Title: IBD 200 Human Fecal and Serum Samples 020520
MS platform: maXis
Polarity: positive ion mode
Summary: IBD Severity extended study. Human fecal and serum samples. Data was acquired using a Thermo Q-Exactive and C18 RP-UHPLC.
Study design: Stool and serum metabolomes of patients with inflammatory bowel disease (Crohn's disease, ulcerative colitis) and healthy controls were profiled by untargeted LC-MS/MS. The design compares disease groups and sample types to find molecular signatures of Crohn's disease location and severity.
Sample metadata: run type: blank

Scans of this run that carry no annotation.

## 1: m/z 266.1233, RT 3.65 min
mz[219.0712] = 11
mz[157.9970] = 15
mz[156.9979] = 46
mz[154.9850] = 25
mz[150.9733] = 11
mz[140.9862] = 19
mz[138.9866] = 83
mz[136.9568] = 10
mz[132.9619] = 33
mz[126.0053] = 12
mz[125.0039] = 12
mz[124.0028] = 29
mz[122.9841] = 32
mz[121.0162] = 13
mz[120.9775] = 100
mz[118.9467] = 24
mz[117.0033] = 18
mz[116.9673] = 42
mz[116.0056] = 29
mz[115.9537] = 14
mz[114.9968] = 12
mz[114.9524] = 27
mz[105.9883] = 16
mz[104.9760] = 13
mz[100.9371] = 35
mz[98.9935] = 12
mz[97.9949] = 13
mz[96.9877] = 13
mz[95.0851] = 14
mz[95.0512] = 11
mz[93.0698] = 10
mz[81.0714] = 14
mz[79.0530] = 20
mz[77.0050] = 13
mz[75.0271] = 11
mz[61.0108] = 12

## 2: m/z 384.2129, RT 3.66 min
mz[382.2491] = 13
mz[382.1895] = 12
mz[381.1857] = 5
mz[368.2069] = 5
mz[367.1903] = 16
mz[367.1285] = 5
mz[365.1792] = 5
mz[353.1221] = 5
mz[315.0579] = 5
mz[302.1296] = 12
mz[297.0539] = 12
mz[279.0376] = 10
mz[267.0880] = 5
mz[261.0294] = 5
mz[247.0757] = 6
mz[239.0880] = 56
mz[231.0812] = 28
mz[230.0829] = 100
mz[229.0976] = 9
mz[225.0957] = 5
mz[222.0778] = 6
mz[221.0780] = 27
mz[213.0874] = 6
mz[212.0690] = 17
mz[211.0868] = 5
mz[203.0654] = 21
mz[200.0985] = 7
mz[197.0408] = 16
mz[188.0349] = 16
mz[179.0326] = 13
mz[173.0788] = 6
mz[171.0213] = 5
mz[170.0249] = 7
mz[133.0871] = 5
mz[120.0802] = 5
mz[103.0925] = 6

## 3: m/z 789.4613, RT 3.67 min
mz[133.0854] = 100
mz[86.0972] = 66

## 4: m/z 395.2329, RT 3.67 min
mz[393.1989] = 57
mz[379.2248] = 29
mz[379.1586] = 10
mz[377.2089] = 38
mz[352.1850] = 8
mz[339.2352] = 9
mz[333.1785] = 11
mz[315.0547] = 8
mz[305.0878] = 9
mz[303.1375] = 15
mz[297.0499] = 15
mz[293.1184] = 8
mz[288.1086] = 11
mz[286.1132] = 10
mz[279.0435] = 8
mz[261.1316] = 8
mz[241.0689] = 8
mz[235.1231] = 9
mz[233.9930] = 8
mz[231.0849] = 9
mz[222.1395] = 8
mz[221.1360] = 15
mz[219.0698] = 8
mz[216.9934] = 9
mz[201.0942] = 9
mz[188.1019] = 9
mz[177.1120] = 57
mz[162.9845] = 8
mz[144.0784] = 34
mz[136.0737] = 8
mz[134.0911] = 12
mz[133.0856] = 92
mz[120.0816] = 18
mz[102.0683] = 8
mz[95.0871] = 9
mz[89.0596] = 100

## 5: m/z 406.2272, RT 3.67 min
mz[404.2126] = 34
mz[403.7101] = 79
mz[403.2086] = 35
mz[391.1883] = 33
mz[381.6978] = 12
mz[367.1890] = 11
mz[353.2021] = 11
mz[353.1239] = 29
mz[351.1954] = 28
mz[351.1394] = 19
mz[349.1773] = 16
mz[335.2019] = 25
mz[324.1215] = 26
mz[315.1984] = 13
mz[307.1658] = 14
mz[283.0935] = 29
mz[266.0760] = 11
mz[265.0814] = 100
mz[263.1153] = 13
mz[247.0718] = 85
mz[230.0034] = 11
mz[229.0569] = 40
mz[227.0905] = 21
mz[223.1027] = 12
mz[214.9837] = 12
mz[196.9771] = 14
mz[180.9449] = 12
mz[177.1114] = 25
mz[166.0879] = 11
mz[144.9620] = 11
mz[144.0768] = 16
mz[136.0851] = 11
mz[133.0852] = 27
mz[89.0604] = 32
mz[84.9597] = 16

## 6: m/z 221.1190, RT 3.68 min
mz[219.0738] = 10
mz[194.9465] = 19
mz[191.0024] = 13
mz[176.9355] = 18
mz[168.9862] = 12
mz[156.9996] = 14
mz[154.9734] = 10
mz[153.0043] = 14
mz[152.9822] = 13
mz[150.9748] = 40
mz[143.9730] = 10
mz[138.9862] = 29
mz[137.0097] = 25
mz[136.9840] = 9
mz[133.0091] = 15
mz[132.9629] = 87
mz[125.0092] = 12
mz[124.9932] = 13
mz[124.0039] = 13
mz[122.9946] = 21
mz[121.0159] = 11
mz[120.9776] = 29
mz[118.9982] = 30
mz[118.9471] = 36
mz[116.9668] = 37
mz[116.0054] = 11
mz[114.9999] = 10
mz[114.9532] = 100
mz[113.9887] = 11
mz[102.9671] = 11
mz[100.9366] = 39
mz[96.9864] = 12
mz[79.9650] = 9
mz[77.0053] = 14
mz[75.0262] = 18
mz[61.0116] = 21

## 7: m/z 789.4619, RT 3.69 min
mz[786.3963] = 67
mz[242.0822] = 58
mz[177.1115] = 77
mz[133.0849] = 81
mz[120.0821] = 92
mz[86.0966] = 100
mz[72.0813] = 61

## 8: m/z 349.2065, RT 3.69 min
mz[347.1820] = 50
mz[333.2028] = 8
mz[332.1963] = 4
mz[331.1888] = 14
mz[307.2122] = 4
mz[291.1550] = 5
mz[224.1199] = 5
mz[223.1164] = 7
mz[221.1095] = 3
mz[214.9976] = 5
mz[206.1040] = 4
mz[205.1055] = 10
mz[200.0745] = 3
mz[196.9870] = 4
mz[192.9726] = 3
mz[186.1010] = 5
mz[185.0955] = 24
mz[171.0141] = 27
mz[162.9825] = 12
mz[155.0201] = 16
mz[154.0047] = 6
mz[153.0043] = 37
mz[145.1025] = 3
mz[138.9899] = 4
mz[138.0093] = 9
mz[137.0087] = 56
mz[128.0624] = 3
mz[127.0959] = 3
mz[123.0119] = 7
mz[122.0134] = 16
mz[121.0140] = 100
mz[118.9988] = 7
mz[109.0275] = 3
mz[84.9585] = 4
mz[81.0705] = 3
mz[75.0276] = 3

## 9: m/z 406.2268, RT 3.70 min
mz[404.2097] = 16
mz[403.7097] = 22
mz[403.2092] = 21
mz[391.1959] = 63
mz[353.1281] = 18
mz[352.2078] = 15
mz[352.1421] = 15
mz[351.2054] = 20
mz[351.1455] = 13
mz[349.1978] = 13
mz[335.1928] = 12
mz[324.1093] = 14
mz[315.0573] = 13
mz[285.0898] = 15
mz[284.0831] = 13
mz[283.0961] = 31
mz[281.0737] = 14
mz[276.1206] = 14
mz[266.0789] = 13
mz[265.0770] = 100
mz[247.0675] = 69
mz[229.0541] = 22
mz[221.1068] = 15
mz[219.0749] = 17
mz[214.9878] = 36
mz[214.0834] = 12
mz[207.1098] = 15
mz[207.0734] = 14
mz[196.9772] = 17
mz[195.0584] = 25
mz[162.9816] = 12
mz[144.0779] = 15
mz[133.0874] = 18
mz[109.0763] = 13
mz[89.0591] = 31
mz[86.0971] = 13

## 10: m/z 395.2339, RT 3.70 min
mz[393.2078] = 84
mz[393.1368] = 19
mz[380.2292] = 55
mz[379.2262] = 100
mz[379.1733] = 19
mz[378.2188] = 25
mz[377.2090] = 81
mz[367.1754] = 25
mz[365.0348] = 18
mz[355.1806] = 15
mz[351.1734] = 30
mz[347.1717] = 18
mz[335.2192] = 16
mz[315.1884] = 21
mz[315.0629] = 31
mz[311.0368] = 20
mz[301.1353] = 19
mz[295.1149] = 23
mz[291.1206] = 19
mz[277.0981] = 16
mz[261.0136] = 17
mz[241.0894] = 23
mz[221.1389] = 33
mz[213.0899] = 20
mz[211.0658] = 17
mz[193.0904] = 17
mz[180.9738] = 16
mz[177.1102] = 18
mz[144.0745] = 32
mz[133.0862] = 83
mz[122.0644] = 18
mz[107.0687] = 16
mz[102.0689] = 30
mz[89.0596] = 94

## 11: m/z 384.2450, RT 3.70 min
mz[382.2442] = 9
mz[382.1906] = 9
mz[367.1939] = 21
mz[365.2036] = 7
mz[349.1806] = 7
mz[341.1414] = 8
mz[315.0604] = 12
mz[303.1028] = 7
mz[302.1311] = 9
mz[278.1431] = 7
mz[243.0909] = 8
mz[240.0844] = 17
mz[239.0878] = 99
mz[235.0797] = 8
mz[231.0831] = 33
mz[230.0830] = 100
mz[229.0908] = 15
mz[223.1143] = 7
mz[222.0788] = 15
mz[221.0805] = 34
mz[213.0804] = 11
mz[212.0721] = 30
mz[204.0704] = 8
mz[203.0660] = 8
mz[199.0754] = 8
mz[197.0426] = 17
mz[189.0951] = 7
mz[177.1163] = 8
mz[177.0395] = 11
mz[170.0233] = 7
mz[149.0965] = 9
mz[133.0856] = 23
mz[114.0941] = 9
mz[102.0661] = 16
mz[89.0613] = 41
mz[73.0267] = 10

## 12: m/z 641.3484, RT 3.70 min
mz[564.2401] = 20
mz[540.1658] = 19
mz[479.2967] = 22
mz[449.1572] = 19
mz[426.7087] = 20
mz[417.1565] = 29
mz[402.1626] = 23
mz[389.1544] = 28
mz[355.2081] = 19
mz[353.1593] = 23
mz[309.1999] = 19
mz[307.1952] = 24
mz[305.1692] = 20
mz[253.1730] = 21
mz[243.1446] = 19
mz[238.0800] = 19
mz[215.1271] = 21
mz[214.1210] = 22
mz[213.0943] = 28
mz[199.1817] = 22
mz[185.0853] = 22
mz[183.1522] = 20
mz[177.1116] = 19
mz[171.1145] = 27
mz[169.1381] = 30
mz[136.0768] = 18
mz[133.0840] = 31
mz[120.0805] = 100
mz[112.0773] = 25
mz[110.0730] = 51
mz[89.0591] = 23
mz[86.0972] = 85
mz[84.0812] = 23
mz[73.0276] = 28
mz[72.0813] = 19
mz[70.0636] = 37

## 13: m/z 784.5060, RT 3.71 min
mz[781.4452] = 23
mz[781.3383] = 26
mz[767.4656] = 31
mz[693.2565] = 23
mz[586.2615] = 24
mz[584.2714] = 25
mz[560.0660] = 23
mz[544.2054] = 24
mz[534.2314] = 30
mz[474.2159] = 26
mz[455.1812] = 24
mz[443.2493] = 35
mz[411.7094] = 29
mz[411.2173] = 47
mz[397.2448] = 28
mz[382.2544] = 24
mz[360.1303] = 26
mz[358.1730] = 34
mz[350.2196] = 23
mz[349.1328] = 23
mz[344.1547] = 28
mz[249.1699] = 23
mz[244.1038] = 41
mz[203.1007] = 30
mz[177.1148] = 56
mz[175.0942] = 30
mz[143.1175] = 23
mz[136.0736] = 30
mz[133.0851] = 100
mz[131.0697] = 25
mz[129.1024] = 40
mz[126.0554] = 23
mz[120.0806] = 78
mz[89.0619] = 69
mz[86.0964] = 32
mz[72.0810] = 30

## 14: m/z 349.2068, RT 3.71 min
mz[347.1828] = 42
mz[333.2017] = 5
mz[332.1908] = 3
mz[331.1883] = 15
mz[307.2088] = 7
mz[293.1736] = 3
mz[223.1181] = 8
mz[214.9992] = 4
mz[206.1104] = 3
mz[205.1067] = 12
mz[193.0830] = 3
mz[187.1012] = 3
mz[186.0981] = 3
mz[185.0974] = 18
mz[185.0627] = 3
mz[179.0002] = 3
mz[178.9767] = 8
mz[171.0143] = 20
mz[166.9481] = 3
mz[162.9853] = 5
mz[157.0003] = 3
mz[156.0177] = 4
mz[155.0183] = 12
mz[154.9991] = 4
mz[153.0043] = 24
mz[139.0045] = 6
mz[138.9853] = 3
mz[138.0089] = 6
mz[137.0084] = 50
mz[123.0095] = 7
mz[122.0143] = 7
mz[121.0138] = 100
mz[118.9982] = 10
mz[108.9958] = 3
mz[104.9818] = 2
mz[93.0663] = 3

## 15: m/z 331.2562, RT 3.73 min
mz[267.0476] = 1
mz[239.1114] = 2
mz[223.1191] = 3
mz[205.1074] = 3
mz[173.0087] = 1
mz[172.0168] = 2
mz[171.0143] = 18
mz[157.0132] = 1
mz[156.9971] = 2
mz[156.0193] = 1
mz[155.0201] = 9
mz[154.9986] = 2
mz[154.0045] = 4
mz[153.0034] = 23
mz[139.0224] = 2
mz[139.0051] = 3
mz[138.9891] = 2
mz[138.0091] = 7
mz[137.0088] = 58
mz[134.9924] = 1
mz[123.0110] = 7
mz[122.9939] = 3
mz[122.0141] = 15
mz[121.0137] = 100
mz[119.9976] = 2
mz[118.9983] = 14
mz[107.0872] = 1
mz[105.9813] = 2
mz[104.9825] = 7
mz[79.0554] = 2
mz[75.0268] = 3

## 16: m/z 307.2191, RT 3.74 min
mz[223.1165] = 1
mz[205.1072] = 2
mz[173.0118] = 2
mz[172.0156] = 4
mz[171.0142] = 18
mz[156.9988] = 3
mz[156.0188] = 1
mz[155.0193] = 13
mz[154.0041] = 4
mz[153.0038] = 31
mz[139.0057] = 4
mz[138.9877] = 4
mz[138.0089] = 8
mz[137.0088] = 69
mz[123.0108] = 6
mz[122.9933] = 6
mz[122.0144] = 11
mz[121.0139] = 100
mz[119.9985] = 3
mz[118.9983] = 21
mz[107.0492] = 1
mz[105.9810] = 1
mz[104.9826] = 10
mz[95.0501] = 2
mz[81.0704] = 1
mz[75.0265] = 4

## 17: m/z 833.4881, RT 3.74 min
mz[133.0849] = 100
mz[86.0970] = 69

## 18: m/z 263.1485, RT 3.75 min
mz[237.0827] = 11
mz[219.0741] = 12
mz[200.0995] = 29
mz[191.0936] = 18
mz[182.0892] = 16
mz[173.0846] = 10
mz[172.9921] = 11
mz[158.0521] = 51
mz[156.9983] = 34
mz[154.9854] = 16
mz[152.9990] = 10
mz[149.0477] = 27
mz[140.0419] = 21
mz[138.9870] = 59
mz[137.0064] = 13
mz[134.9799] = 15
mz[133.0081] = 14
mz[132.9637] = 15
mz[131.0361] = 20
mz[125.0102] = 34
mz[124.0028] = 70
mz[122.9899] = 10
mz[121.0148] = 11
mz[120.9790] = 18
mz[116.9687] = 25
mz[116.0052] = 100
mz[114.9976] = 41
mz[114.9523] = 17
mz[107.0002] = 72
mz[105.9919] = 26
mz[100.9370] = 10
mz[97.9948] = 33
mz[96.9868] = 30
mz[88.9896] = 35
mz[87.9820] = 23
mz[79.9836] = 12

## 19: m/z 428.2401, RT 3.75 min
mz[426.2820] = 8
mz[426.2004] = 22
mz[425.7255] = 13
mz[425.2131] = 34
mz[411.2101] = 7
mz[411.1149] = 7
mz[410.1358] = 11
mz[409.1996] = 18
mz[409.1340] = 21
mz[407.1919] = 6
mz[403.7065] = 7
mz[367.1813] = 16
mz[343.0443] = 9
mz[341.0331] = 7
mz[327.0430] = 7
mz[303.1116] = 6
mz[269.0735] = 6
mz[264.1461] = 23
mz[263.1435] = 68
mz[263.0700] = 7
mz[258.9490] = 6
mz[256.9419] = 16
mz[245.1308] = 6
mz[209.1014] = 6
mz[201.1021] = 13
mz[200.0995] = 100
mz[192.0930] = 9
mz[191.0945] = 33
mz[182.0878] = 13
mz[177.1119] = 16
mz[166.0943] = 7
mz[158.0532] = 17
mz[149.0489] = 7
mz[144.0778] = 7
mz[133.0849] = 14
mz[89.0596] = 11

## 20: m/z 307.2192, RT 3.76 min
mz[205.1060] = 1
mz[173.0111] = 2
mz[172.0133] = 2
mz[171.0147] = 20
mz[157.0005] = 2
mz[156.0201] = 2
mz[155.0191] = 11
mz[154.0049] = 3
mz[153.0038] = 32
mz[139.9882] = 1
mz[139.0051] = 6
mz[138.9896] = 5
mz[138.0095] = 9
mz[137.0089] = 67
mz[123.9952] = 1
mz[123.0112] = 6
mz[122.9927] = 5
mz[122.0142] = 14
mz[121.0139] = 100
mz[119.9979] = 2
mz[118.9984] = 22
mz[107.0501] = 1
mz[106.9801] = 1
mz[105.9833] = 2
mz[104.9827] = 9
mz[75.0266] = 3

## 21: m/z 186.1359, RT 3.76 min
mz[150.9739] = 3
mz[137.0235] = 4
mz[132.9644] = 3
mz[115.0565] = 4
mz[114.9540] = 5
mz[113.0438] = 3
mz[101.0416] = 4
mz[99.0623] = 20
mz[99.0263] = 3
mz[98.0466] = 3
mz[97.0470] = 10
mz[95.0293] = 3
mz[93.0403] = 3
mz[91.9683] = 3
mz[89.0426] = 3
mz[85.0474] = 7
mz[84.9603] = 5
mz[79.0528] = 5
mz[79.0207] = 4
mz[77.0380] = 3
mz[77.0048] = 4
mz[75.0235] = 7
mz[73.0461] = 7
mz[71.0284] = 4
mz[63.0091] = 4
mz[62.0104] = 12
mz[61.0114] = 100
mz[59.0305] = 3

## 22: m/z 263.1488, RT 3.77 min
mz[201.1020] = 9
mz[201.0622] = 11
mz[200.1003] = 44
mz[194.9469] = 9
mz[191.0945] = 31
mz[173.0831] = 16
mz[172.9924] = 11
mz[167.0569] = 13
mz[159.0514] = 11
mz[158.0529] = 64
mz[156.9984] = 44
mz[154.9845] = 14
mz[153.0044] = 10
mz[149.0474] = 53
mz[140.0419] = 60
mz[138.9872] = 72
mz[137.0088] = 28
mz[133.0079] = 17
mz[132.9623] = 15
mz[131.0357] = 35
mz[125.0103] = 25
mz[124.0030] = 66
mz[122.9879] = 16
mz[121.0147] = 21
mz[120.9768] = 18
mz[116.9674] = 33
mz[116.0052] = 100
mz[114.9985] = 25
mz[114.9527] = 23
mz[107.0003] = 71
mz[105.9925] = 24
mz[100.9365] = 13
mz[97.9949] = 42
mz[96.9861] = 29
mz[88.9900] = 42
mz[87.9817] = 12

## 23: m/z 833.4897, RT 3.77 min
mz[831.9111] = 35
mz[831.4476] = 60
mz[831.3958] = 37
mz[830.4455] = 45
mz[830.0376] = 75
mz[820.4415] = 36
mz[815.4141] = 46
mz[806.1159] = 38
mz[800.3140] = 42
mz[781.5339] = 37
mz[763.3794] = 40
mz[763.2936] = 38
mz[695.2927] = 39
mz[688.8162] = 45
mz[686.3212] = 39
mz[685.3105] = 38
mz[567.1965] = 38
mz[561.0207] = 35
mz[543.3371] = 36
mz[504.5474] = 45
mz[497.2336] = 40
mz[489.2504] = 45
mz[471.2105] = 42
mz[466.2366] = 37
mz[427.1388] = 40
mz[426.2022] = 41
mz[330.1853] = 38
mz[329.1491] = 44
mz[304.1579] = 35
mz[274.1426] = 39
mz[266.1367] = 35
mz[183.1094] = 40
mz[152.1097] = 37
mz[133.0886] = 51
mz[120.0800] = 39
mz[86.0980] = 100

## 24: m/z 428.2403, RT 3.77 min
mz[426.2006] = 42
mz[425.2019] = 30
mz[413.1094] = 9
mz[411.1119] = 9
mz[410.1372] = 6
mz[409.1992] = 9
mz[409.1374] = 12
mz[408.1924] = 11
mz[365.1673] = 7
mz[343.0497] = 9
mz[341.6611] = 6
mz[341.0386] = 9
mz[327.0367] = 11
mz[325.0374] = 17
mz[287.0956] = 6
mz[279.1606] = 6
mz[271.1164] = 9
mz[264.1453] = 14
mz[264.0586] = 11
mz[263.1426] = 57
mz[263.0798] = 7
mz[256.9398] = 12
mz[240.9445] = 11
mz[201.0988] = 14
mz[200.0992] = 100
mz[196.9751] = 9
mz[192.0987] = 7
mz[191.0942] = 14
mz[182.0879] = 28
mz[177.1134] = 10
mz[173.0872] = 7
mz[133.0879] = 18
mz[124.0815] = 13
mz[102.0669] = 6
mz[89.0601] = 34
mz[80.0539] = 7

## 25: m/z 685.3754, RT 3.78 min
mz[683.3776] = 57
mz[682.3532] = 30
mz[550.2071] = 28
mz[545.2224] = 28
mz[507.2251] = 31
mz[470.2389] = 27
mz[466.6704] = 31
mz[464.2448] = 27
mz[413.2317] = 30
mz[397.2374] = 27
mz[387.2169] = 32
mz[369.1390] = 31
mz[363.1703] = 28
mz[354.1683] = 31
mz[351.2076] = 49
mz[337.1472] = 29
mz[329.1837] = 53
mz[290.1507] = 28
mz[279.1322] = 34
mz[266.1241] = 29
mz[201.1268] = 29
mz[185.0702] = 31
mz[183.1090] = 32
mz[136.0773] = 44
mz[136.0500] = 30
mz[130.0494] = 30
mz[129.1052] = 100
mz[127.0501] = 31
mz[120.0822] = 78
mz[115.0884] = 54
mz[110.0709] = 54
mz[101.0724] = 31
mz[89.0627] = 31
mz[86.0968] = 90
mz[72.0808] = 46
mz[70.0668] = 68

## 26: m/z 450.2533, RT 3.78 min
mz[447.7348] = 77
mz[447.2342] = 100
mz[433.2972] = 34
mz[194.9974] = 15
mz[188.1038] = 18
mz[179.0014] = 17
mz[177.1140] = 14
mz[166.0904] = 17
mz[144.0773] = 26
mz[133.0864] = 31
mz[120.0818] = 16
mz[89.0598] = 43

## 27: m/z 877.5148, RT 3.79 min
mz[133.0869] = 100

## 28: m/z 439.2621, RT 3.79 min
mz[437.2381] = 8
mz[437.1929] = 8
mz[423.2483] = 7
mz[421.2127] = 5
mz[419.2191] = 11
mz[393.1906] = 9
mz[383.1334] = 7
mz[367.1756] = 7
mz[366.1671] = 20
mz[347.1696] = 5
mz[334.1273] = 5
mz[309.1894] = 5
mz[303.0613] = 5
mz[296.0984] = 5
mz[222.1464] = 6
mz[221.1415] = 11
mz[213.0870] = 6
mz[210.1170] = 5
mz[196.9928] = 5
mz[188.1053] = 9
mz[177.1127] = 43
mz[166.0903] = 11
mz[146.0931] = 8
mz[144.0773] = 26
mz[135.1006] = 5
mz[134.0900] = 7
mz[133.0863] = 100
mz[131.0710] = 6
mz[124.0808] = 12
mz[122.0640] = 6
mz[120.0819] = 8
mz[102.0671] = 17
mz[89.0606] = 84
mz[87.0440] = 7
mz[86.0965] = 7
mz[80.0550] = 9

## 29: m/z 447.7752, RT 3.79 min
mz[446.2110] = 54
mz[445.2626] = 14
mz[445.2175] = 12
mz[433.2934] = 24
mz[429.1471] = 10
mz[413.1995] = 11
mz[409.1415] = 13
mz[285.0987] = 10
mz[265.1700] = 10
mz[263.0978] = 9
mz[262.1273] = 10
mz[249.0813] = 13
mz[221.1384] = 26
mz[210.1171] = 15
mz[188.1037] = 16
mz[179.0036] = 10
mz[177.1129] = 50
mz[166.0899] = 35
mz[144.0768] = 78
mz[134.0905] = 8
mz[133.0865] = 100
mz[110.0716] = 8
mz[89.0595] = 45
mz[86.0977] = 9

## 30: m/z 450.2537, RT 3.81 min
mz[448.2466] = 38
mz[447.7364] = 62
mz[447.2331] = 92
mz[435.2949] = 28
mz[434.2998] = 58
mz[433.2993] = 100
mz[365.1173] = 15
mz[329.1550] = 16
mz[328.1682] = 15
mz[299.1115] = 16
mz[281.1077] = 30
mz[279.0411] = 18
mz[267.0920] = 31
mz[265.0711] = 20
mz[263.0933] = 39
mz[262.1251] = 15
mz[250.0807] = 20
mz[249.1487] = 16
mz[249.0780] = 40
mz[237.1463] = 23
mz[235.1311] = 18
mz[220.1137] = 15
mz[216.1181] = 20
mz[198.9907] = 17
mz[194.9967] = 47
mz[180.9993] = 23
mz[179.0027] = 78
mz[177.1134] = 30
mz[166.0903] = 20
mz[164.9856] = 21
mz[144.0781] = 86
mz[140.0683] = 22
mz[133.0860] = 92
mz[129.1021] = 38
mz[120.0781] = 15
mz[89.0587] = 33
